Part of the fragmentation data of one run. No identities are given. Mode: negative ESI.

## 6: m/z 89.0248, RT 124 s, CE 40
m/z | I(rel)
71.0140 | 24
87.0093 | 23
89.0249 | 999

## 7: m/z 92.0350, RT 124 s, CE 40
m/z | I(rel)
61.0202 | 19
79.9861 | 13
90.0199 | 18
92.0351 | 999

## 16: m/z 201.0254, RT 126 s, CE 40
m/z | I(rel)
59.0137 | 999
89.0249 | 32
157.0357 | 95
201.0258 | 42

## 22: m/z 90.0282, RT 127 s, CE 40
m/z | I(rel)
50.9527 | 15
72.0173 | 25
76.8888 | 17
81.9988 | 16
88.0126 | 27
90.0283 | 999

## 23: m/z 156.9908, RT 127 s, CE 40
m/z | I(rel)
59.0137 | 999

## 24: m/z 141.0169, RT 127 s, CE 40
m/z | I(rel)
59.0137 | 999

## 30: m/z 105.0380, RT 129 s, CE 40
m/z | I(rel)
58.0289 | 68
61.0204 | 477
76.0397 | 999
105.0382 | 449

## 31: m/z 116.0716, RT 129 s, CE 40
m/z | I(rel)
116.0250 | 9
116.0717 | 999

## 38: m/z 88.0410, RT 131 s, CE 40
m/z | I(rel)
61.3159 | 14
88.0409 | 999

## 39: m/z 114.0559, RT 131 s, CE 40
m/z | I(rel)
114.0559 | 999

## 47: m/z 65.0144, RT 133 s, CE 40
m/z | I(rel)
64.0066 | 39
65.0144 | 999

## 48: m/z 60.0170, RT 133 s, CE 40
m/z | I(rel)
59.9851 | 12
60.0171 | 999

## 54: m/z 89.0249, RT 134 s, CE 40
m/z | I(rel)
50.1702 | 15
64.7979 | 14
71.0139 | 17
89.0249 | 999

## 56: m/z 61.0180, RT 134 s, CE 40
m/z | I(rel)
61.0180 | 999
61.0205 | 243

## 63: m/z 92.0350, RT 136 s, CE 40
m/z | I(rel)
51.4107 | 21
54.6999 | 18
59.8370 | 21
74.7755 | 22
79.3652 | 19
79.8879 | 17
86.1480 | 19
90.0192 | 24
92.0351 | 999

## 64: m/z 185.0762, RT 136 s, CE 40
m/z | I(rel)
61.0204 | 999
74.0240 | 354
89.0433 | 63
92.0351 | 300
105.0381 | 68
118.0410 | 58
185.0731 | 50

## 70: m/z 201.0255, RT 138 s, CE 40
m/z | I(rel)
59.0137 | 999
157.0356 | 97
201.0261 | 36

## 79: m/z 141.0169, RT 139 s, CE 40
m/z | I(rel)
59.0137 | 999

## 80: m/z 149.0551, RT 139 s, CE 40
m/z | I(rel)
51.0306 | 277
59.0137 | 999
69.9015 | 321
71.0139 | 663
89.0251 | 785
92.9288 | 398
101.0251 | 864
102.8871 | 318
137.9331 | 382

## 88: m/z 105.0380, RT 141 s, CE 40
m/z | I(rel)
58.0288 | 80
60.0126 | 49
61.0204 | 485
76.0397 | 999
95.9478 | 32
105.0382 | 442

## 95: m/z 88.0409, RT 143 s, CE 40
m/z | I(rel)
51.5850 | 14
54.6079 | 14
63.9189 | 16
66.4197 | 14
88.0408 | 999

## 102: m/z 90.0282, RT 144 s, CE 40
m/z | I(rel)
50.6616 | 16
53.4756 | 19
55.8532 | 17
63.2482 | 18
68.1731 | 20
72.0171 | 32
86.3277 | 23
90.0283 | 999

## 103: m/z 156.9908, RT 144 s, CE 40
m/z | I(rel)
59.0137 | 999

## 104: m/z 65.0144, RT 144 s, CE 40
m/z | I(rel)
64.0066 | 35
65.0144 | 999

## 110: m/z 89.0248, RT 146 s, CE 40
m/z | I(rel)
55.9510 | 20
60.0134 | 22
71.0140 | 45
89.0249 | 999

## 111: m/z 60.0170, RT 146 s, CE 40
m/z | I(rel)
60.0171 | 999

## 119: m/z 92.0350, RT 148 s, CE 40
m/z | I(rel)
53.5281 | 18
67.2574 | 18
71.7642 | 17
73.1444 | 18
74.0241 | 33
88.7463 | 20
92.0351 | 999

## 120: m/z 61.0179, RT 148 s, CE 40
m/z | I(rel)
61.0180 | 999
61.0205 | 257

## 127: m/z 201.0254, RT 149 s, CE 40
m/z | I(rel)
59.0136 | 999
157.0357 | 97
201.0259 | 39

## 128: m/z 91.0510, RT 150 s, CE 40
m/z | I(rel)
50.0033 | 21
50.8967 | 12
83.1035 | 13
91.0511 | 999

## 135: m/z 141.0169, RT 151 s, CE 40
m/z | I(rel)
59.0137 | 999

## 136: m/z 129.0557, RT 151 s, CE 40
m/z | I(rel)
84.9430 | 64
98.0438 | 82
129.0559 | 999

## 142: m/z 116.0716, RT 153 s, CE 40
m/z | I(rel)
54.8673 | 11
59.8703 | 12
62.1916 | 12
64.4991 | 10
71.7671 | 11
72.6499 | 11
116.0717 | 999

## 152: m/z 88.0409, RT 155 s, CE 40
m/z | I(rel)
50.2079 | 11
71.0138 | 26
88.0409 | 999

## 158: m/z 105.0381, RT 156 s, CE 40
m/z | I(rel)
58.0289 | 88
61.0205 | 453
76.0397 | 999
105.0382 | 341

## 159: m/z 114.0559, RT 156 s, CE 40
m/z | I(rel)
87.0715 | 8
114.0560 | 999

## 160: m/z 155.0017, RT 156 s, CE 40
m/z | I(rel)
59.0137 | 999

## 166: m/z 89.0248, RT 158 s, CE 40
m/z | I(rel)
58.7699 | 24
67.0765 | 25
74.8385 | 22
89.0248 | 999

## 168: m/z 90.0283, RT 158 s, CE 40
m/z | I(rel)
57.8561 | 17
67.6866 | 16
72.0170 | 31
87.2475 | 18
88.0125 | 23
90.0283 | 999

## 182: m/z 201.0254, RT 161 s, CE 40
m/z | I(rel)
59.0137 | 999
157.0357 | 95
201.0260 | 39

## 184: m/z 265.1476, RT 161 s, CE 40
m/z | I(rel)
96.9610 | 999
265.1479 | 878

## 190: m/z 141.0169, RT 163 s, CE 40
m/z | I(rel)
59.0136 | 999

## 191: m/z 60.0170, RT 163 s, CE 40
m/z | I(rel)
60.0171 | 999

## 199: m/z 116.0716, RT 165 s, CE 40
m/z | I(rel)
57.6330 | 12
58.6419 | 11
61.2618 | 11
67.0715 | 11
90.5609 | 14
111.5501 | 13
116.0716 | 999

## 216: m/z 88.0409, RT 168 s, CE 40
m/z | I(rel)
70.4216 | 15
88.0409 | 999

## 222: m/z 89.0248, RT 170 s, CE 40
m/z | I(rel)
55.1663 | 22
62.2182 | 22
85.3186 | 32
89.0249 | 999

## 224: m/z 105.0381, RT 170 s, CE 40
m/z | I(rel)
58.0288 | 70
60.0126 | 38
61.0204 | 468
76.0397 | 999
105.0381 | 430

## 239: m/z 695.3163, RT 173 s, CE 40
m/z | I(rel)
59.0137 | 999
78.9592 | 46

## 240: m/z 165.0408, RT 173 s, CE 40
m/z | I(rel)
74.9908 | 81
91.0227 | 44
149.0096 | 999
165.0408 | 139

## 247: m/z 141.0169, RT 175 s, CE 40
m/z | I(rel)
59.0137 | 999

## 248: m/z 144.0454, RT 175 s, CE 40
m/z | I(rel)
68.9719 | 420
76.9341 | 363
83.0507 | 554
87.0091 | 617
99.0826 | 555
101.0620 | 999
114.0655 | 646
127.0516 | 719
129.0529 | 654

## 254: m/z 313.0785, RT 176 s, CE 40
m/z | I(rel)
74.9909 | 249
91.0227 | 999

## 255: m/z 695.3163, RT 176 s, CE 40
m/z | I(rel)
59.0137 | 999
60.0170 | 59
78.9592 | 50

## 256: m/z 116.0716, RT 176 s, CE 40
m/z | I(rel)
63.2937 | 12
80.6874 | 11
104.4290 | 15
116.0717 | 999

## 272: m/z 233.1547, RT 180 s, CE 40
m/z | I(rel)
233.1547 | 999

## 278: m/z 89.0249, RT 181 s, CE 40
m/z | I(rel)
59.0828 | 17
71.0137 | 24
78.9039 | 23
89.0249 | 999

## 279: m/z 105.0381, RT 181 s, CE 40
m/z | I(rel)
58.0287 | 64
60.0126 | 39
61.0204 | 500
76.0397 | 999
105.0381 | 454

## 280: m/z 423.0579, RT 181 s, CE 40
m/z | I(rel)
266.9640 | 81
345.0111 | 999

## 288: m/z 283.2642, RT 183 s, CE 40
m/z | I(rel)
283.2645 | 999

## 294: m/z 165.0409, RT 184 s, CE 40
m/z | I(rel)
74.9909 | 95
149.0097 | 999
165.0410 | 154

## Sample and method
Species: Mus musculus
MS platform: Thermo Q Exactive Orbitrap
Sample: genotype: wild type; strain: Rx-GFP knock-in EB5 embryonic stem cell line; treatment: none (no isotopic labeling); material: embryonic stem cell derived eye organoids; extract: 80% methanol
Title: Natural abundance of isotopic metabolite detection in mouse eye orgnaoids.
